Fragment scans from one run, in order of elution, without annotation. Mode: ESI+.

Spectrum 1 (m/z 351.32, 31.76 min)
peaks <- data.frame(Mz = c(109.098, 123.080, 137.132, 165.133, 207.181, 253.242, 267.221, 295.255, 315.301, 333.316),
  abundance = c(74, 78, 73, 91, 115, 77, 100, 82, 184, 999))

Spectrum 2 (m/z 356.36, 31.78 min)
peaks <- data.frame(Mz = c(102.054, 282.280, 286.009, 295.298, 296.329, 300.327, 310.346, 314.341, 326.340, 338.341),
  abundance = c(49, 135, 69, 312, 120, 68, 95, 136, 104, 999))

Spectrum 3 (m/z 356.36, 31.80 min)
peaks <- data.frame(Mz = c(295.343, 296.342, 300.282, 301.206, 310.361, 311.302, 314.348, 324.338, 338.342, 339.326),
  abundance = c(136, 53, 110, 48, 91, 38, 56, 38, 999, 115))

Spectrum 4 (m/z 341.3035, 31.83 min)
peaks <- data.frame(Mz = c(81.064, 83.101, 95.109, 97.113, 109.117, 111.112, 123.116, 267.267, 285.293, 323.339),
  abundance = c(266, 167, 350, 365, 282, 203, 285, 582, 999, 158))

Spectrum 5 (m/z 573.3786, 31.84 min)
peaks <- data.frame(Mz = c(102.127, 109.100, 286.309, 287.314, 293.129, 443.232, 457.282, 461.346, 499.297, 515.445),
  abundance = c(566, 352, 999, 795, 389, 348, 709, 666, 544, 486))

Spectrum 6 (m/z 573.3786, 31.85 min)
peaks <- data.frame(Mz = c(287.312, 461.369, 499.566, 513.286, 515.383, 517.303, 531.438, 554.607, 555.415, 556.453),
  abundance = c(158, 116, 34, 55, 148, 77, 41, 102, 999, 113))

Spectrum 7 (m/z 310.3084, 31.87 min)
peaks <- data.frame(Mz = c(97.124, 170.168, 184.168, 212.227, 226.260, 240.227, 254.299, 268.224, 275.294, 293.311),
  abundance = c(61, 72, 108, 176, 198, 226, 189, 62, 541, 999))

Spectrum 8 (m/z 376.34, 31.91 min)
peaks <- data.frame(Mz = c(149.113, 153.177, 265.177, 293.310, 302.348, 313.243, 321.091, 341.279, 358.344, 359.328),
  abundance = c(43, 44, 54, 149, 50, 38, 999, 44, 372, 524))

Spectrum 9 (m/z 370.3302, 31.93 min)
peaks <- data.frame(Mz = c(95.085, 310.256, 323.339, 324.359, 328.370, 334.335, 352.344, 353.314),
  abundance = c(32, 65, 40, 65, 156, 270, 999, 63))

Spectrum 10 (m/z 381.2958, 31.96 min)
peaks <- data.frame(Mz = c(109.099, 123.101, 151.172, 165.120, 237.211, 293.283, 325.306, 335.366, 345.350, 363.318),
  abundance = c(67, 154, 73, 62, 57, 56, 277, 96, 223, 999))

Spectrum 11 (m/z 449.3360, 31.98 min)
peaks <- data.frame(Mz = c(123.141, 151.181, 389.293, 391.452, 393.365, 403.380, 413.368, 421.458, 431.422, 432.308),
  abundance = c(52, 55, 117, 106, 131, 47, 87, 45, 999, 47))

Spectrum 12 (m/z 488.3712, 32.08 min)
peaks <- data.frame(Mz = c(135.080, 149.096, 163.148, 191.143, 205.158, 209.153, 215.142, 233.153, 251.164, 345.204),
  abundance = c(152, 176, 138, 165, 538, 225, 137, 985, 999, 150))

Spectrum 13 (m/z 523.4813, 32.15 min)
peaks <- data.frame(Mz = c(151.184, 397.318, 435.404, 463.445, 465.408, 467.263, 477.584, 487.503, 505.452, 506.384),
  abundance = c(51, 65, 52, 132, 107, 53, 127, 149, 999, 832))

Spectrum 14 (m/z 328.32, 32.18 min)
peaks <- data.frame(Mz = c(253.021, 254.254, 298.321, 299.207, 300.260, 310.320, 311.326),
  abundance = c(34, 31, 999, 63, 50, 408, 131))

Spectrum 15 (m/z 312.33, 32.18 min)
peaks <- data.frame(Mz = c(97.101, 256.263),
  abundance = c(793, 999))

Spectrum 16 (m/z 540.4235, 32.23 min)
peaks <- data.frame(Mz = c(123.117, 283.263, 300.289, 340.320, 366.336, 540.424),
  abundance = c(186, 92, 40, 999, 50, 331))

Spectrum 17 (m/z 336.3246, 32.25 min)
peaks <- data.frame(Mz = c(95.085, 97.101, 109.101, 123.116, 128.107, 135.117, 149.132, 301.288, 319.299, 336.326),
  abundance = c(111, 72, 99, 77, 60, 68, 53, 322, 598, 999))

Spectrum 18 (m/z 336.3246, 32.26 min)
peaks <- data.frame(Mz = c(226.214, 238.232, 252.231, 266.275, 280.291, 301.332, 319.335),
  abundance = c(45, 37, 35, 37, 40, 379, 999))

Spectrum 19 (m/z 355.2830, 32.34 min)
peaks <- data.frame(Mz = c(95.085, 109.101, 149.059, 177.090, 233.153, 266.999, 285.010, 299.164, 327.344, 337.329),
  abundance = c(49, 84, 65, 84, 593, 69, 152, 999, 144, 53))

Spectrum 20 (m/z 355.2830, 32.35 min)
peaks <- data.frame(Mz = c(113.091, 130.966, 233.192, 242.225, 243.148, 267.133, 299.162, 309.358, 327.345, 337.341),
  abundance = c(171, 359, 419, 181, 913, 165, 999, 185, 503, 614))

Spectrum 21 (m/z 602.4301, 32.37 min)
peaks <- data.frame(Mz = c(270.318, 515.430, 539.031, 544.551, 546.482, 557.228, 567.442, 583.386, 584.533, 585.353),
  abundance = c(185, 767, 138, 147, 176, 260, 208, 304, 969, 999))

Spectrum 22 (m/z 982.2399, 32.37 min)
peaks <- data.frame(Mz = c(109.101, 135.117, 205.195, 223.204, 227.200, 251.198, 276.042, 340.004, 503.953, 507.238),
  abundance = c(77, 45, 61, 101, 234, 39, 43, 999, 39, 37))

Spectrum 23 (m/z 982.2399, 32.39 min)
peaks <- data.frame(Mz = c(340.049, 580.304, 608.156, 626.161, 964.990, 965.744),
  abundance = c(105, 31, 999, 472, 111, 31))

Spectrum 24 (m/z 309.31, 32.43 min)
peaks <- data.frame(Mz = c(95.132, 109.096, 111.147, 123.167, 137.085, 165.171, 253.226, 275.307, 291.242, 293.299),
  abundance = c(169, 225, 171, 240, 223, 295, 140, 241, 999, 482))

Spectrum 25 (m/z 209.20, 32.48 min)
peaks <- data.frame(Mz = c(139.154, 149.102, 151.129, 167.034, 191.097, 192.157),
  abundance = c(88, 647, 33, 546, 999, 35))

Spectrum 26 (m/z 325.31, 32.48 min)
peaks <- data.frame(Mz = c(95.085, 97.101, 109.101, 111.117, 123.117, 135.117, 149.132, 289.288, 307.298, 325.308),
  abundance = c(47, 44, 42, 28, 36, 33, 29, 58, 200, 999))

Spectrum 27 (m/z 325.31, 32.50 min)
peaks <- data.frame(Mz = c(97.123, 109.137, 123.144, 135.134, 137.089, 181.169, 269.189, 280.158, 289.307, 307.316),
  abundance = c(52, 50, 78, 66, 55, 52, 84, 53, 300, 999))

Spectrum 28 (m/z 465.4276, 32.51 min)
peaks <- data.frame(Mz = c(95.085, 97.101, 109.101, 111.116, 123.116, 137.132, 151.148, 163.148, 429.408, 447.419),
  abundance = c(216, 179, 461, 191, 348, 218, 339, 152, 167, 999))

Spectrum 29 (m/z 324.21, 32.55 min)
peaks <- data.frame(Mz = c(123.049, 135.122, 211.260, 240.207, 268.264, 278.275, 279.171, 289.327, 306.320, 307.327),
  abundance = c(55, 69, 40, 85, 79, 74, 999, 424, 394, 953))

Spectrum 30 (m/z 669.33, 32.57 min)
peaks <- data.frame(Mz = c(227.274, 295.295, 340.001, 469.420, 557.528, 613.404, 651.056, 652.282, 657.871, 661.027),
  abundance = c(62, 257, 95, 44, 52, 197, 94, 999, 52, 71))

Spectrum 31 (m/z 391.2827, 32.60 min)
peaks <- data.frame(Mz = c(71.104, 113.111, 149.030, 167.004, 261.111, 279.146, 373.370),
  abundance = c(130, 327, 999, 204, 170, 966, 144))

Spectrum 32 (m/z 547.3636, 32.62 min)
peaks <- data.frame(Mz = c(419.249, 473.400, 475.309, 487.369, 489.474, 491.253, 511.436, 528.511, 529.493, 530.443),
  abundance = c(43, 41, 90, 49, 90, 191, 59, 40, 504, 999))

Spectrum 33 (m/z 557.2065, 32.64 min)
peaks <- data.frame(Mz = c(183.188, 339.951, 500.342, 501.425, 538.767, 540.064, 548.910),
  abundance = c(97, 70, 42, 141, 57, 999, 30))

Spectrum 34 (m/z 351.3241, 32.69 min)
peaks <- data.frame(Mz = c(95.085, 97.101, 109.101, 113.059, 123.116, 137.132, 151.148, 183.138, 333.314, 351.323),
  abundance = c(657, 370, 785, 360, 858, 999, 423, 746, 637, 918))

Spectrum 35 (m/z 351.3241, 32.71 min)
peaks <- data.frame(Mz = c(165.139, 207.178, 225.175, 239.170, 253.273, 267.234, 295.221, 305.323, 315.329, 333.330),
  abundance = c(110, 131, 90, 95, 104, 155, 81, 99, 136, 999))

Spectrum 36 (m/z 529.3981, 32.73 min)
peaks <- data.frame(Mz = c(211.051, 267.114, 361.156, 417.218, 473.280),
  abundance = c(69, 137, 104, 999, 797))

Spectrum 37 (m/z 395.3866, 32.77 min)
peaks <- data.frame(Mz = c(95.085, 97.101, 109.101, 111.116, 123.116, 137.132, 149.132, 151.148, 165.164, 191.179),
  abundance = c(502, 583, 999, 580, 789, 480, 257, 765, 241, 213))

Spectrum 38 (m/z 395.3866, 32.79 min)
peaks <- data.frame(Mz = c(109.105, 123.096, 137.136, 151.146, 191.210, 193.183, 351.382, 354.405, 359.395, 377.378),
  abundance = c(153, 145, 113, 346, 102, 109, 129, 116, 239, 999))

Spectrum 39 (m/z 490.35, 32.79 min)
peaks <- data.frame(Mz = c(123.115, 206.161, 234.157, 252.167, 287.163, 322.128, 377.187, 378.190, 433.250, 434.251),
  abundance = c(52, 61, 110, 131, 74, 116, 376, 999, 54, 503))

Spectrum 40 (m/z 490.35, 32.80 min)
peaks <- data.frame(Mz = c(273.108, 329.152, 433.338, 434.308, 455.401, 472.702, 473.391),
  abundance = c(34, 45, 77, 476, 58, 176, 999))

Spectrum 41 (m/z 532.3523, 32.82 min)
peaks <- data.frame(Mz = c(246.140, 333.012, 340.782, 363.137, 363.163, 364.170, 419.196, 420.200, 457.356, 476.257),
  abundance = c(38, 47, 47, 119, 113, 260, 307, 999, 47, 314))

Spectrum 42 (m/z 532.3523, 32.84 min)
peaks <- data.frame(Mz = c(420.241, 474.402, 475.311, 476.280, 487.309, 497.412, 514.500, 515.403, 517.400),
  abundance = c(73, 32, 150, 999, 70, 32, 152, 130, 32))

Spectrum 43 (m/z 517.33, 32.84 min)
peaks <- data.frame(Mz = c(348.143, 349.146, 387.207, 403.202, 404.205, 405.209, 443.270, 460.268, 461.272, 517.337),
  abundance = c(113, 111, 180, 81, 536, 999, 132, 138, 602, 129))

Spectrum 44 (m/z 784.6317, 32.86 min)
peaks <- data.frame(Mz = c(184.073, 270.315, 403.202, 459.265, 515.327),
  abundance = c(33, 999, 312, 326, 120))

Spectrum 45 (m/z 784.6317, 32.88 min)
peaks <- data.frame(Mz = c(270.334, 459.286, 515.334, 515.957),
  abundance = c(355, 109, 999, 37))

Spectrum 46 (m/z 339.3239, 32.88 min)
peaks <- data.frame(Mz = c(95.085, 97.101, 109.101, 111.116, 121.101, 123.116, 135.117, 149.132, 303.304, 321.315),
  abundance = c(999, 682, 891, 369, 531, 475, 579, 351, 372, 404))

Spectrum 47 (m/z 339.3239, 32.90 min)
peaks <- data.frame(Mz = c(95.096, 97.077, 111.150, 123.162, 135.163, 265.297, 283.294, 303.335, 321.335, 322.400),
  abundance = c(80, 101, 82, 66, 63, 73, 113, 377, 999, 93))

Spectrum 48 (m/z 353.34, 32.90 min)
peaks <- data.frame(Mz = c(95.085, 97.101, 109.101, 111.116, 123.116, 125.096, 137.132, 149.132, 151.148, 353.337),
  abundance = c(357, 426, 999, 371, 535, 289, 261, 509, 365, 714))

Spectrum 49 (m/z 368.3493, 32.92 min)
peaks <- data.frame(Mz = c(102.091, 282.315, 298.310, 309.314, 310.309, 311.293, 323.331, 337.309, 340.357, 350.340),
  abundance = c(213, 351, 876, 822, 310, 241, 163, 232, 276, 999))

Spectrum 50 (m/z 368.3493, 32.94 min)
peaks <- data.frame(Mz = c(256.301, 298.303, 309.320, 310.304, 323.365, 332.362, 337.302, 340.385, 350.365, 351.377),
  abundance = c(39, 194, 135, 107, 39, 45, 262, 397, 999, 65))

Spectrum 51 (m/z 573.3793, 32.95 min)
peaks <- data.frame(Mz = c(258.093, 258.105, 270.314, 271.318, 286.307, 287.312, 428.945, 515.444, 556.220, 557.588),
  abundance = c(495, 490, 847, 715, 658, 631, 487, 999, 493, 494))

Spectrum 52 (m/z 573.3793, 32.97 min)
peaks <- data.frame(Mz = c(287.319, 515.561, 517.328, 527.542, 528.642, 537.539, 554.844, 555.476, 556.564, 564.850),
  abundance = c(47, 154, 126, 42, 35, 41, 152, 999, 87, 47))

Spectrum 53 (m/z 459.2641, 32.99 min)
peaks <- data.frame(Mz = c(403.233, 441.379),
  abundance = c(999, 63))

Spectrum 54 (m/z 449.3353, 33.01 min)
peaks <- data.frame(Mz = c(151.096, 165.108, 375.285, 389.446, 391.344, 393.341, 403.474, 413.364, 431.432, 432.456),
  abundance = c(45, 54, 43, 86, 166, 78, 44, 91, 999, 54))

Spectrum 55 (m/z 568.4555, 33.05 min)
peaks <- data.frame(Mz = c(123.117, 311.294, 328.320, 368.351, 394.367, 568.455),
  abundance = c(187, 120, 34, 999, 50, 175))

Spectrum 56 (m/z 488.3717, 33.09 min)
peaks <- data.frame(Mz = c(135.080, 163.148, 165.163, 191.142, 195.137, 205.158, 209.153, 233.153, 251.163, 345.205),
  abundance = c(192, 165, 147, 158, 177, 510, 385, 944, 999, 246))

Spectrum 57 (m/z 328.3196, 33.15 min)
peaks <- data.frame(Mz = c(253.000, 298.351, 310.379, 311.312),
  abundance = c(34, 999, 205, 306))

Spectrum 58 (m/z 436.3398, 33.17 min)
peaks <- data.frame(Mz = c(390.438, 391.281, 418.349, 419.360),
  abundance = c(52, 999, 114, 51))

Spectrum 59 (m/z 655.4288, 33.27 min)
peaks <- data.frame(Mz = c(328.361, 525.281, 529.360, 553.487, 595.466, 597.511, 599.337, 610.426, 637.432, 638.329),
  abundance = c(100, 57, 53, 48, 60, 153, 115, 57, 347, 999))

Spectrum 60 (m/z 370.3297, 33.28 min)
peaks <- data.frame(Mz = c(95.121, 323.376, 328.362, 334.354, 340.412, 352.382, 353.331),
  abundance = c(32, 48, 68, 222, 35, 999, 79))

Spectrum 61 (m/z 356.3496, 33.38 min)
peaks <- data.frame(Mz = c(282.340, 296.297, 300.157, 310.193, 328.397, 338.346, 339.342, 356.350),
  abundance = c(66, 111, 68, 55, 107, 999, 162, 966))

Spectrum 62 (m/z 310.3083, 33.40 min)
peaks <- data.frame(Mz = c(170.175, 184.142, 198.159, 212.221, 226.237, 240.258, 254.272, 268.301, 292.278, 293.272),
  abundance = c(247, 308, 597, 782, 855, 810, 999, 185, 373, 371))

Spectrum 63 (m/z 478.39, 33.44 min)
peaks <- data.frame(Mz = c(300.282, 391.322, 423.266, 433.367, 460.447, 461.320),
  abundance = c(53, 44, 31, 49, 331, 999))

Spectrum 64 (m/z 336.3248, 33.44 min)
peaks <- data.frame(Mz = c(95.085, 97.101, 109.101, 111.116, 121.101, 123.116, 135.116, 301.288, 319.298, 336.326),
  abundance = c(49, 42, 68, 29, 29, 53, 37, 105, 186, 999))

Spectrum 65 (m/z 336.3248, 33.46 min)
peaks <- data.frame(Mz = c(111.107, 224.216, 235.260, 301.332, 318.352, 319.327),
  abundance = c(32, 36, 34, 332, 185, 999))

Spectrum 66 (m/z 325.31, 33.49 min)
peaks <- data.frame(Mz = c(95.085, 97.101, 109.101, 111.116, 123.117, 135.117, 149.132, 289.289, 307.299, 325.306),
  abundance = c(110, 70, 97, 57, 64, 67, 54, 92, 344, 999))

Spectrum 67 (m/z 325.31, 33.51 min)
peaks <- data.frame(Mz = c(69.080, 111.068, 135.115, 137.182, 257.249, 280.237, 289.322, 293.246, 307.312, 308.371),
  abundance = c(166, 75, 115, 75, 208, 105, 427, 108, 999, 92))

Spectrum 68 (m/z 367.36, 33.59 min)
peaks <- data.frame(Mz = c(111.104, 123.094, 137.073, 165.208, 307.358, 309.328, 311.291, 331.349, 349.338, 367.357),
  abundance = c(59, 101, 83, 56, 48, 130, 136, 197, 999, 417))

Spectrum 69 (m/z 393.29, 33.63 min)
peaks <- data.frame(Mz = c(113.103, 149.042, 150.015, 151.017, 280.161, 281.161, 335.371, 337.250, 375.324, 376.288),
  abundance = c(174, 354, 291, 303, 310, 454, 635, 114, 999, 818))

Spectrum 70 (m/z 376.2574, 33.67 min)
peaks <- data.frame(Mz = c(207.110, 208.130, 263.220, 264.191, 293.282, 294.359, 302.206, 320.340, 358.389, 359.317),
  abundance = c(999, 895, 534, 721, 335, 175, 157, 444, 878, 603))

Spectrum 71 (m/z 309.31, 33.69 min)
peaks <- data.frame(Mz = c(81.103, 95.085, 97.121, 123.120, 137.117, 207.245, 251.199, 273.287, 291.284, 309.308),
  abundance = c(45, 61, 62, 110, 42, 34, 33, 33, 274, 999))

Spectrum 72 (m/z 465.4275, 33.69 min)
peaks <- data.frame(Mz = c(95.085, 97.101, 109.101, 111.116, 123.117, 137.132, 151.148, 163.148, 429.408, 447.419),
  abundance = c(214, 165, 470, 153, 360, 181, 337, 127, 140, 999))

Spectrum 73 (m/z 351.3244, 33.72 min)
peaks <- data.frame(Mz = c(95.085, 109.101, 111.116, 113.059, 123.116, 137.132, 151.148, 183.137, 333.314, 351.324),
  abundance = c(681, 879, 358, 359, 883, 999, 498, 792, 679, 822))

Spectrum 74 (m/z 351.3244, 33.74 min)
peaks <- data.frame(Mz = c(165.139, 207.187, 225.155, 239.199, 253.226, 267.223, 281.228, 305.379, 315.287, 333.335),
  abundance = c(82, 144, 89, 97, 113, 155, 88, 124, 131, 999))

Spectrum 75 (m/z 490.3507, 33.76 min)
peaks <- data.frame(Mz = c(151.156, 273.092, 329.288, 378.356, 379.362, 427.383, 434.341, 455.356, 472.420, 473.362),
  abundance = c(41, 117, 84, 51, 42, 33, 53, 111, 272, 999))

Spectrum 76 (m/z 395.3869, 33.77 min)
peaks <- data.frame(Mz = c(95.085, 97.101, 109.101, 111.116, 123.116, 137.132, 149.132, 151.148, 165.163, 395.385),
  abundance = c(451, 655, 999, 713, 921, 542, 333, 860, 346, 404))

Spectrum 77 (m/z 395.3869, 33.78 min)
peaks <- data.frame(Mz = c(109.080, 123.101, 137.170, 151.128, 165.166, 335.417, 351.409, 359.404, 377.369, 395.382),
  abundance = c(131, 127, 99, 204, 109, 118, 119, 224, 999, 208))

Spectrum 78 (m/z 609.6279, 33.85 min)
peaks <- data.frame(Mz = c(255.275, 298.323, 312.324, 355.081, 553.367, 554.389, 564.268, 591.533, 592.570, 598.193),
  abundance = c(52, 79, 999, 171, 274, 86, 43, 134, 121, 186))

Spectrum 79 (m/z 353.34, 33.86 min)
peaks <- data.frame(Mz = c(95.085, 97.101, 109.101, 111.116, 123.117, 125.096, 149.132, 151.148, 191.179, 353.338),
  abundance = c(133, 184, 399, 188, 230, 138, 263, 157, 143, 999))

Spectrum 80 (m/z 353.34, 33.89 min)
peaks <- data.frame(Mz = c(109.053, 111.110, 123.132, 125.109, 149.088, 191.164, 317.312, 335.308, 336.371, 353.342),
  abundance = c(144, 101, 160, 115, 235, 315, 478, 999, 119, 470))

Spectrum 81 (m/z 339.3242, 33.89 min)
peaks <- data.frame(Mz = c(95.085, 97.101, 109.101, 111.116, 121.101, 123.117, 135.116, 149.132, 256.263, 321.314),
  abundance = c(999, 621, 815, 367, 509, 496, 532, 334, 355, 456))

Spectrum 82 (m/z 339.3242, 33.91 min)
peaks <- data.frame(Mz = c(97.130, 111.148, 135.053, 213.239, 247.297, 255.213, 265.269, 283.169, 303.310, 321.319),
  abundance = c(84, 59, 73, 59, 72, 67, 111, 112, 263, 999))

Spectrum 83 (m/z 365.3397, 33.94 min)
peaks <- data.frame(Mz = c(95.085, 97.101, 109.101, 113.059, 121.101, 123.116, 137.132, 151.148, 155.106, 365.342),
  abundance = c(647, 413, 999, 585, 350, 965, 577, 492, 365, 808))

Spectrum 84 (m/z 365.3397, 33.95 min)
peaks <- data.frame(Mz = c(123.130, 225.216, 239.273, 267.315, 281.247, 295.298, 309.318, 319.317, 329.407, 347.337),
  abundance = c(126, 102, 126, 104, 109, 103, 121, 150, 170, 999))

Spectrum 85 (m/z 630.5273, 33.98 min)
peaks <- data.frame(Mz = c(475.440, 476.478, 477.475, 517.582, 518.473, 519.475, 613.535),
  abundance = c(71, 110, 33, 38, 999, 223, 41))

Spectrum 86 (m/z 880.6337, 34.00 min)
peaks <- data.frame(Mz = c(227.141, 487.274, 862.784, 863.695),
  abundance = c(999, 47, 34, 176))

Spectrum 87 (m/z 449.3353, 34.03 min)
peaks <- data.frame(Mz = c(109.106, 123.158, 137.086, 151.108, 389.407, 391.447, 393.303, 413.400, 431.400, 432.358),
  abundance = c(48, 100, 44, 58, 75, 105, 80, 111, 999, 44))

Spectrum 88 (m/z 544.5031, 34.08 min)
peaks <- data.frame(Mz = c(140.149, 405.383, 406.479, 431.411, 432.394, 433.455, 488.323, 489.387, 526.481, 527.433),
  abundance = c(44, 483, 60, 76, 999, 195, 132, 134, 88, 65))

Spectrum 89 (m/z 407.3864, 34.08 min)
peaks <- data.frame(Mz = c(95.085, 97.101, 109.101, 111.116, 123.116, 137.132, 151.148, 165.163, 349.345, 365.376),
  abundance = c(391, 236, 731, 307, 999, 383, 339, 203, 185, 235))

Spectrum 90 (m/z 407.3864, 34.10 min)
peaks <- data.frame(Mz = c(109.057, 123.092, 137.136, 151.181, 165.149, 295.093, 349.312, 351.332, 371.427, 389.333),
  abundance = c(84, 200, 54, 93, 70, 146, 151, 82, 107, 999))

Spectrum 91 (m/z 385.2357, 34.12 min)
peaks <- data.frame(Mz = c(217.122, 283.168, 311.163, 323.330, 324.331, 329.174, 339.231, 356.378, 367.226, 385.236),
  abundance = c(202, 539, 188, 263, 146, 82, 330, 51, 755, 999))

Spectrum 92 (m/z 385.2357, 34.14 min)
peaks <- data.frame(Mz = c(217.118, 323.346, 324.352, 329.325, 339.245, 367.209),
  abundance = c(75, 44, 92, 69, 37, 999))

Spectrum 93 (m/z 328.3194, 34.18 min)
peaks <- data.frame(Mz = c(280.299, 298.309, 310.309, 328.320),
  abundance = c(43, 557, 18, 999))

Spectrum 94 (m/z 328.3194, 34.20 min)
peaks <- data.frame(Mz = c(280.315, 298.360, 310.334, 311.318),
  abundance = c(43, 999, 246, 456))

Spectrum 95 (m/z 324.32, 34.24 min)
peaks <- data.frame(Mz = c(95.106, 135.136, 149.150, 212.182, 226.272, 268.252, 279.110, 289.303, 306.354, 307.326),
  abundance = c(83, 126, 103, 110, 128, 145, 999, 614, 278, 938))

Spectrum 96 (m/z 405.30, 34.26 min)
peaks <- data.frame(Mz = c(85.076, 99.124, 127.125, 141.107, 149.038, 247.076, 261.147, 275.227, 289.144, 387.365),
  abundance = c(197, 248, 160, 230, 344, 536, 222, 234, 370, 999))

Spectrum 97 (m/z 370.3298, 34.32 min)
peaks <- data.frame(Mz = c(323.330, 328.317, 334.339, 335.293, 352.339, 353.298),
  abundance = c(59, 72, 240, 62, 999, 42))

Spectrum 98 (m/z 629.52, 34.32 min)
peaks <- data.frame(Mz = c(363.273, 388.281, 431.336, 461.333, 475.398, 487.398, 500.406, 517.396, 543.460, 629.521),
  abundance = c(192, 86, 999, 78, 445, 95, 60, 693, 230, 876))

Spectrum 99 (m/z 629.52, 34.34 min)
peaks <- data.frame(Mz = c(364.319, 431.377, 461.388, 487.457, 517.427, 518.395, 543.512),
  abundance = c(36, 187, 48, 77, 999, 39, 140))

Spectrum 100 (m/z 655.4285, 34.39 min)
peaks <- data.frame(Mz = c(255.282, 529.411, 543.459, 595.556, 597.586, 599.377, 619.670, 636.772, 637.684, 638.503),
  abundance = c(144, 284, 686, 262, 284, 461, 127, 156, 999, 750))

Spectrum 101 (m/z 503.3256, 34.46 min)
peaks <- data.frame(Mz = c(391.115, 447.274, 485.562, 486.400),
  abundance = c(84, 999, 119, 328))

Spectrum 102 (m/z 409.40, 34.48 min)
peaks <- data.frame(Mz = c(109.100, 111.094, 123.118, 137.112, 151.132, 165.165, 193.183, 353.273, 391.382, 392.416),
  abundance = c(106, 85, 247, 101, 131, 76, 101, 360, 999, 76))

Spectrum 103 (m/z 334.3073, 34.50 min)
peaks <- data.frame(Mz = c(97.135, 123.126, 125.088, 149.109, 167.204, 177.210, 191.228, 233.282, 277.268, 317.312),
  abundance = c(113, 210, 83, 134, 218, 87, 298, 134, 93, 999))

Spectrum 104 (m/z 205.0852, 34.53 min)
peaks <- data.frame(Mz = c(121.056, 135.078, 149.034, 163.143),
  abundance = c(33, 133, 999, 81))

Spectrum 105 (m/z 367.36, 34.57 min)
peaks <- data.frame(Mz = c(97.075, 111.075, 123.058, 137.094, 191.180, 309.249, 311.276, 331.309, 349.339, 367.361),
  abundance = c(76, 91, 119, 109, 67, 125, 75, 235, 999, 573))

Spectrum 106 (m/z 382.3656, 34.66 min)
peaks <- data.frame(Mz = c(116.070, 270.315, 282.315, 312.325, 322.346, 323.330, 340.356, 354.372, 364.351, 382.370),
  abundance = c(373, 149, 320, 92, 521, 999, 136, 988, 217, 991))

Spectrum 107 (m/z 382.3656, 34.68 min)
peaks <- data.frame(Mz = c(116.030, 267.259, 270.334, 322.364, 323.374, 324.308, 340.295, 354.364, 364.361, 365.356),
  abundance = c(127, 80, 133, 150, 146, 76, 92, 919, 999, 107))

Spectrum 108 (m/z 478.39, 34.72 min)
peaks <- data.frame(Mz = c(123.166, 300.357, 367.346, 391.344, 422.485, 423.429, 433.434, 442.540, 460.409, 461.398),
  abundance = c(43, 385, 43, 62, 38, 69, 47, 41, 654, 999))

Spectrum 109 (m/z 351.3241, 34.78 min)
peaks <- data.frame(Mz = c(95.085, 97.101, 109.101, 113.059, 123.116, 137.132, 151.148, 183.137, 333.314, 351.322),
  abundance = c(597, 344, 697, 373, 781, 999, 452, 912, 575, 555))

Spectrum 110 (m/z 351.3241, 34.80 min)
peaks <- data.frame(Mz = c(183.162, 207.246, 225.204, 239.196, 253.251, 267.258, 281.260, 305.338, 315.327, 333.363),
  abundance = c(90, 156, 92, 91, 94, 135, 88, 129, 102, 999))

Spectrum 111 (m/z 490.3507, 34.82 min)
peaks <- data.frame(Mz = c(151.170, 329.161, 378.350, 434.329, 455.389, 471.743, 472.519, 473.300),
  abundance = c(64, 113, 49, 66, 143, 64, 260, 999))

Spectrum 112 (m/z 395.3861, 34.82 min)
peaks <- data.frame(Mz = c(95.085, 97.101, 109.101, 111.116, 123.116, 137.132, 149.132, 151.148, 165.163, 395.387),
  abundance = c(553, 549, 999, 659, 918, 517, 360, 662, 366, 429))

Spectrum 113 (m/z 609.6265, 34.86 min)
peaks <- data.frame(Mz = c(283.200, 298.304, 312.320, 355.087, 553.290, 554.276, 591.480, 592.476, 593.536, 598.052),
  abundance = c(56, 120, 999, 222, 337, 93, 233, 159, 66, 137))

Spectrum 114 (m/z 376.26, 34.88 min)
peaks <- data.frame(Mz = c(207.108, 208.115, 263.290, 264.262, 293.223, 302.303, 320.235, 321.162, 358.341, 359.244),
  abundance = c(867, 999, 345, 720, 369, 156, 333, 129, 577, 494))

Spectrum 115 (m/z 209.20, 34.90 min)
peaks <- data.frame(Mz = c(149.094, 151.156, 166.966, 181.123, 191.082),
  abundance = c(942, 56, 487, 30, 999))

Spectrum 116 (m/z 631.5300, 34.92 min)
peaks <- data.frame(Mz = c(431.336, 432.338, 433.341, 476.402, 477.404, 518.399, 519.402, 544.464, 545.467, 631.528),
  abundance = c(24, 64, 47, 55, 35, 136, 147, 22, 29, 999))

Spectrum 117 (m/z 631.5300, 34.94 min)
peaks <- data.frame(Mz = c(431.409, 432.356, 433.338, 476.412, 488.413, 517.436, 518.468, 519.402, 544.501, 545.489),
  abundance = c(60, 148, 73, 56, 56, 185, 999, 645, 109, 90))

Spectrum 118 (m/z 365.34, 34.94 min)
peaks <- data.frame(Mz = c(95.085, 97.101, 109.101, 113.059, 123.116, 137.132, 151.148, 155.106, 347.330, 365.339),
  abundance = c(535, 363, 902, 920, 857, 844, 671, 397, 442, 999))

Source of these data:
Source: Homo sapiens
Instrument: LTQ Orbitrap Velos
Time: 36 h
Material: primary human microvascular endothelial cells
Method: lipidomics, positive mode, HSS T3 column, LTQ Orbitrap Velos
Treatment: mock infection
Extract: MPLEx chloroform phase (lipids)
Dataset: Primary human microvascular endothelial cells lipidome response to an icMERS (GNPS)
